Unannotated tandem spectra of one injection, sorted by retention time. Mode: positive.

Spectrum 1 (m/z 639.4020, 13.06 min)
639.4020 : 100 / 581.3598 : 28 / 563.3494 : 11 / 621.3907 : 5 / 489.2971 : 3 / 547.3395 : 3 / 181.0260 : 2 / 611.3266 : 2 / 177.0886 : 2 / 109.0250 : 2 /
553.3644 : 2 / 523.3189 : 1 / 134.0703 : 1 / 369.1827 : 1 / 545.3395 : 1 / 253.1196 : 1 / 273.1458 : 1 / 203.1043 : 1 / 471.2867 : 1 / 293.1506 : 1 /
83.0485 : 1 / 261.1451 : 1 / 311.1620 : 1 / 351.1927 : 1

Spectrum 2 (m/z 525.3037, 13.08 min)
525.2960 : 100 / 325.1623 : 69 / 139.0367 : 13 / 209.1147 : 4 / 184.0743 : 4 / 109.1016 : 2 / 95.0861 : 2 / 182.0809 : 2 / 105.0704 : 2 / 133.1013 : 2 /
81.0704 : 2 / 111.0056 : 2 / 107.0860 : 2 / 93.0705 : 2 / 367.1638 : 1

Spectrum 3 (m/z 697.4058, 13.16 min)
273.1462 : 100 / 177.0888 : 64 / 382.2115 : 56 / 134.0704 : 29 / 302.1488 : 26 / 353.2089 : 25 / 274.1544 : 13 / 261.1465 : 12 / 339.1928 : 12 / 192.1121 : 11 /
287.1255 : 10 / 122.0342 : 10 / 383.2186 : 8 / 287.1616 : 8 / 207.0990 : 7 / 259.1320 : 7 / 109.0263 : 6 / 389.1468 : 6 / 95.0861 : 5 / 86.0970 : 5 /
81.0704 : 4 / 94.0393 : 4 / 107.0472 : 4 / 119.0472 : 4 / 248.1388 : 4 / 109.1016 : 4 / 351.1926 : 4 / 637.3835 : 4

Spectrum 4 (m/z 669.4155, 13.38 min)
264.1332 : 100 / 273.1461 : 57 / 177.0888 : 51 / 193.1200 : 45 / 669.4105 : 44 / 191.1043 : 38 / 261.1461 : 31 / 263.1254 : 19 / 330.1799 : 15 / 206.0914 : 14 /
290.1487 : 13 / 109.0264 : 13 / 287.1619 : 11 / 134.0704 : 9 / 248.1383 : 8 / 175.0157 : 7 / 331.1304 : 7 / 83.0497 : 6 / 181.0261 : 6 / 433.1533 : 5 /
117.0102 : 5 / 133.0625 : 4 / 388.1385 : 4 / 163.0724 : 4 / 109.1015 : 4 / 122.0339 : 3 / 387.1935 : 3 / 639.3158 : 3

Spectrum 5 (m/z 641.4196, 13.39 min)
105.0703 : 100 / 119.0857 : 98 / 641.4104 : 79 / 133.1013 : 78 / 157.1013 : 73 / 107.0859 : 64 / 121.1014 : 57 / 143.0855 : 53 / 145.1012 : 52 / 109.1016 : 52 /
161.0962 : 52 / 131.0856 : 51 / 93.0704 : 51 / 91.0547 : 45 / 171.1168 : 43 / 221.1324 : 40 / 209.1325 : 40 / 95.0860 : 36 / 199.1481 : 34 / 81.0706 : 34 /
95.0497 : 34 / 207.1170 : 33 / 169.1012 : 32 / 159.1168 : 32 / 195.1168 : 31 / 183.1169 : 31 / 79.0548 : 30 / 113.0601 : 29

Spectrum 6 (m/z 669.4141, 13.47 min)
261.1461 : 100 / 669.4116 : 63 / 290.1486 : 46 / 177.0887 : 22 / 273.1462 : 8 / 105.0702 : 7 / 264.1329 : 6 / 193.1201 : 4 / 94.0395 : 4 / 107.0471 : 4 /
134.0704 : 4 / 191.1045 : 3 / 611.3715 : 3

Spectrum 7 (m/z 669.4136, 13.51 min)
261.1461 : 100 / 290.1487 : 50 / 669.4084 : 36 / 177.0887 : 17 / 273.1454 : 6 / 181.0259 : 5 / 264.1330 : 5 / 94.0395 : 4 / 107.0474 : 4 / 193.1200 : 3 /
105.0704 : 3 / 83.0498 : 3 / 134.0701 : 2 / 639.3208 : 2 / 191.1042 : 2

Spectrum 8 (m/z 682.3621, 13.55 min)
639.3124 : 100 / 583.2499 : 62 / 582.2446 : 26 / 83.0498 : 25 / 337.0246 : 23 / 527.1851 : 20 / 147.1169 : 18 / 338.0282 : 16 / 339.0278 : 14 / 526.1860 : 13 /
148.1204 : 12 / 638.3084 : 11 / 394.0893 : 9 / 471.1230 : 8 / 371.2130 : 8 / 395.0943 : 7 / 370.2101 : 7 / 470.1226 : 7 / 339.1940 : 5 / 355.1870 : 5 /
151.0156 : 5 / 356.1913 : 5 / 95.0858 : 5 / 177.0887 : 5 / 159.0808 : 5 / 141.0699 : 4 / 84.0532 : 4 / 119.0857 : 4

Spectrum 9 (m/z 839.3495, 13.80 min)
431.1692 : 100 / 432.1721 : 96 / 415.1459 : 22 / 414.1425 : 22 / 405.1413 : 7 / 95.0859 : 7 / 388.1623 : 6 / 389.1638 : 5 / 81.0705 : 5 / 387.1311 : 4 /
184.0739 : 3 / 93.0706 : 3 / 177.1274 : 3 / 119.0855 : 3 / 107.0863 : 2 / 123.1170 : 2 / 121.1015 : 2 / 747.4370 : 2 / 145.1017 : 2

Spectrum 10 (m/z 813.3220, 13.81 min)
405.1421 : 100 / 406.1453 : 98 / 388.1345 : 69 / 387.1315 : 68 / 184.0735 : 43 / 432.1725 : 9 / 86.0970 : 8 / 431.1680 : 6 / 125.0001 : 5 / 302.0796 : 3 /
81.0705 : 3 / 107.0863 : 3 / 95.0861 : 2 / 387.0803 : 2

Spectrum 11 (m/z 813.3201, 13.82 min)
406.1456 : 100 / 405.1425 : 96 / 387.1316 : 79 / 388.1348 : 70 / 184.0734 : 46 / 432.1718 : 9 / 86.0972 : 8 / 431.1684 : 5 / 95.0862 : 4 / 125.0002 : 4 /
107.0860 : 3 / 81.0704 : 3 / 345.1175 : 2 / 109.1016 : 2

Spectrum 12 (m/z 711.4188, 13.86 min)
273.1461 : 100 / 382.2115 : 62 / 177.0887 : 52 / 302.1488 : 28 / 134.0703 : 27 / 353.2088 : 25 / 274.1538 : 13 / 261.1462 : 11 / 192.1120 : 10 / 287.1254 : 10 /
669.4244 : 9 / 122.0342 : 7 / 287.1615 : 6 / 409.2560 : 6 / 339.1920 : 6 / 325.1991 : 6 / 207.0990 : 6 / 259.1302 : 5 / 511.3246 : 5 / 223.1300 : 5 /
109.0264 : 4 / 248.1382 : 4 / 94.0393 : 3 / 595.3821 : 3 / 356.1967 : 3 / 209.1154 : 3 / 107.0469 : 3 / 119.0471 : 3

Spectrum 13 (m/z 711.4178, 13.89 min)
273.1461 : 100 / 382.2114 : 65 / 177.0887 : 55 / 302.1490 : 32 / 134.0704 : 28 / 353.2088 : 27 / 261.1460 : 16 / 274.1538 : 14 / 669.4251 : 13 / 287.1257 : 12 /
192.1121 : 8 / 339.1929 : 8 / 409.2560 : 7 / 122.0342 : 7 / 287.1619 : 6 / 259.1297 : 6 / 325.1973 : 6 / 511.3268 : 5 / 207.0993 : 5 / 109.0264 : 4 /
109.1017 : 4 / 119.0471 : 4 / 248.1386 : 3 / 223.1303 : 3 / 94.0394 : 3 / 133.1013 : 3 / 107.0473 : 3 / 81.0707 : 3

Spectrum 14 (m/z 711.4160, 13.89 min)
273.1460 : 100 / 382.2113 : 68 / 177.0888 : 55 / 302.1488 : 33 / 134.0704 : 28 / 353.2085 : 27 / 261.1460 : 14 / 192.1119 : 11 / 274.1537 : 11 / 287.1265 : 10 /
669.4258 : 9 / 339.1937 : 8 / 207.0996 : 7 / 287.1624 : 7 / 122.0342 : 6 / 409.2551 : 6 / 511.3253 : 5 / 259.1302 : 5 / 109.0265 : 5 / 95.0861 : 5 /
119.0477 : 4 / 290.1497 : 4 / 109.1020 : 4 / 89.0604 : 4 / 81.0707 : 4 / 94.0398 : 4 / 325.1997 : 4 / 223.1313 : 3

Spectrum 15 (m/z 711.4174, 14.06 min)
273.1460 : 100 / 177.0886 : 77 / 261.1461 : 45 / 287.1614 : 20 / 330.1808 : 19 / 290.1495 : 19 / 382.2114 : 17 / 134.0704 : 15 / 248.1388 : 13 / 409.2571 : 12 /
353.2097 : 7 / 302.1486 : 5 / 264.1331 : 5 / 95.0860 : 5 / 109.1017 : 5 / 192.1128 : 4 / 81.0706 : 4 / 511.3227 : 4 / 105.0705 : 4 / 109.0264 : 4 /
610.3982 : 3 / 119.0855 : 3 / 274.1545 : 3 / 93.0707 : 3 / 666.4625 : 3 / 287.1301 : 3 / 133.1012 : 3 / 595.3820 : 3

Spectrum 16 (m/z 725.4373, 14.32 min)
396.2271 : 100 / 381.2037 : 57 / 273.1462 : 49 / 177.0889 : 28 / 725.4408 : 24 / 370.2111 : 14 / 365.2092 : 12 / 355.1875 : 10 / 595.3782 : 8 / 339.1930 : 7 /
353.2083 : 6 / 259.1302 : 5 / 89.0602 : 5 / 95.0861 : 5 / 107.0861 : 4 / 105.0701 : 4 / 109.1017 : 3 / 134.0704 : 3 / 395.2368 : 3 / 409.2559 : 3 /
289.1399 : 3 / 81.0705 : 3 / 227.1054 : 3 / 123.1169 : 3 / 209.1154 : 3 / 133.1016 : 3 / 665.4136 : 3 / 261.1472 : 2

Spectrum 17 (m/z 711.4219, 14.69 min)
711.4161 : 100 / 177.0887 : 13 / 619.3597 : 12 / 264.1335 : 10 / 113.0967 : 9 / 109.1018 : 8 / 81.0705 : 7 / 127.0726 : 7 / 121.1021 : 7 / 119.0860 : 6 /
107.0474 : 6 / 261.1479 : 5 / 266.0235 : 5 / 316.2420 : 5 / 338.9043 : 5 / 298.7054 : 5 / 314.6986 : 4 / 248.8413 : 4 / 107.0858 : 4 / 155.1683 : 4

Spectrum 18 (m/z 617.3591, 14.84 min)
617.3577 : 100 / 177.0888 : 12 / 95.0861 : 11 / 81.0703 : 9 / 107.0862 : 7 / 133.1012 : 6 / 121.1011 : 6 / 131.0857 : 6 / 109.1021 : 5 / 109.0654 : 5 /
135.1164 : 5 / 515.2957 : 5 / 418.0087 : 5 / 105.0707 : 4 / 177.0617 : 4 / 119.0859 : 4 / 203.1790 : 4 / 252.8787 : 4 / 189.0433 : 4 / 149.0952 : 4 /
97.1019 : 4 / 87.9460 : 4

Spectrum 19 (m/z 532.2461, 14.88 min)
532.2455 : 100 / 514.2365 : 73 / 499.2131 : 34 / 476.2189 : 26 / 504.2514 : 13 / 461.1930 : 13 / 475.2107 : 11 / 515.2466 : 9 / 487.2515 : 8 / 485.1919 : 6 /
489.2276 : 5 / 484.1895 : 3 / 433.2021 : 3 / 513.2274 : 3 / 143.0170 : 2 / 517.2213 : 2 / 459.2582 : 2 / 458.2471 : 2 / 486.2431 : 2 / 471.2193 : 2 /
81.0706 : 2 / 405.2079 : 2 / 95.0861 : 2 / 500.2216 : 2 / 470.1703 : 2 / 488.2546 : 2 / 419.2221 : 2 / 469.1676 : 2

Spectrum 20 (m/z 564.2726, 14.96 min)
564.2737 : 100 / 407.2232 : 25 / 421.2388 : 22 / 476.2190 : 13 / 477.2265 : 12 / 475.2124 : 9 / 422.2466 : 9 / 504.2505 : 8 / 461.1922 : 8 / 489.2287 : 7 /
508.2841 : 5 / 463.2108 : 4 / 521.2554 : 3 / 536.2858 : 3 / 532.2450 : 3 / 507.2361 : 3 / 462.2045 : 3 / 449.2270 : 3 / 406.2154 : 2 / 493.2607 : 2 /
435.2560 : 2 / 405.2094 : 2 / 514.2379 : 2 / 393.2075 : 2 / 447.1741 : 2 / 450.2798 : 2 / 433.2421 : 2 / 392.1991 : 2

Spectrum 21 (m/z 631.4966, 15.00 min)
474.3131 : 100 / 586.4384 : 77 / 530.3757 : 60 / 418.2505 : 50 / 306.1252 : 40 / 362.1878 : 39 / 250.0627 : 20 / 226.0990 : 6 / 282.1613 : 5 / 170.0364 : 4 /
184.0521 : 3

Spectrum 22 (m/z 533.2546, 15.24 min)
197.0423 : 100 / 506.2649 : 30 / 516.2481 : 9 / 462.2762 : 8 / 432.2267 : 8 / 447.2483 : 6 / 89.0606 : 6 / 461.2281 : 6 / 360.3244 : 5 / 95.0863 : 5 /
365.1458 : 5 / 106.9969 : 5 / 418.2114 : 5 / 491.2421 : 5 / 121.0649 : 5 / 71.0862 : 5 / 446.1981 : 4 / 451.2476 : 4 / 475.2473 : 4 / 460.2213 : 4 /
505.2125 : 3 / 81.0706 : 3 / 364.1415 : 3 / 431.2275 : 3 / 125.0963 : 3 / 436.2630 : 3 / 380.9861 : 3 / 109.1017 : 3

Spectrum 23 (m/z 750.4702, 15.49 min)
750.4758 : 100 / 90.9771 : 14 / 716.4632 : 11 / 732.4619 : 6 / 226.9512 : 6 / 706.4799 : 5 / 158.9643 : 4 / 237.1093 : 4 / 716.9600 : 3 / 80.9483 : 3 /
82.9454 : 3 / 140.0681 : 3 / 216.9221 : 2 / 220.9351 : 2 / 691.4766 : 2 / 445.2944 : 2 / 84.0818 : 2 / 585.9224 : 2 / 169.1402 : 2

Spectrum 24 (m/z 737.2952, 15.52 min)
737.2961 : 100 / 540.1873 : 17 / 722.2714 : 15 / 210.1281 : 12 / 387.1327 : 11 / 168.0810 : 10 / 204.0636 : 8 / 541.2004 : 7 / 84.0817 : 5 / 182.0807 : 5 /
397.4741 : 5 / 206.8373 : 5 / 203.0534 : 5 / 98.0609 : 4 / 81.0706 : 4 / 96.0775 : 4

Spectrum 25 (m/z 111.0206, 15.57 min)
88.0048 : 100 / 97.0100 : 44 / 100.0115 : 13 / 83.0497 : 7 / 87.0046 : 4 / 78.9994 : 3 / 79.0185 : 2

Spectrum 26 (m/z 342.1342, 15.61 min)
292.0968 : 100 / 301.0753 : 63 / 282.1125 : 60 / 264.1028 : 38 / 324.1234 : 31 / 301.1400 : 25 / 309.0984 : 14 / 342.1335 : 13 / 236.1071 : 12 / 280.0977 : 11 /
281.1028 : 8 / 310.1057 : 7 / 324.2888 : 6 / 125.0239 : 4 / 75.0636 : 3 / 84.0811 : 3

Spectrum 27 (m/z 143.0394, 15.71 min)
79.0185 : 100 / 120.0238 : 86 / 88.0237 : 48 / 97.0081 : 32 / 70.0132 : 14 / 78.9976 : 4 / 97.0765 : 4 / 118.9677 : 4 / 102.0133 : 4 / 97.0288 : 3

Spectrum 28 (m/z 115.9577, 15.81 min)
74.9316 : 100 / 74.9382 : 52 / 92.9486 : 38 / 70.0658 : 32 / 93.0371 : 17 / 110.9590 : 12 / 72.0286 : 6 / 92.9995 : 4 / 75.0268 : 3 / 74.0607 : 3 /
88.0763 : 2

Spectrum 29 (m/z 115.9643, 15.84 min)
74.9316 : 100 / 74.9382 : 52 / 92.9487 : 39 / 70.0659 : 30 / 93.0372 : 16 / 115.9645 : 15 / 110.9590 : 14 / 92.9995 : 5 / 72.0286 : 5 / 75.0267 : 4 /
74.0607 : 2 / 88.0763 : 2

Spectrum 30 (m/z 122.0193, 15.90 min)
79.0185 : 100 / 88.0237 : 40 / 70.0133 : 22 / 122.0195 : 15 / 97.0081 : 5

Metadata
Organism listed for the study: Streptomyces
Acquired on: Q Exactive
Extract: methanol
Data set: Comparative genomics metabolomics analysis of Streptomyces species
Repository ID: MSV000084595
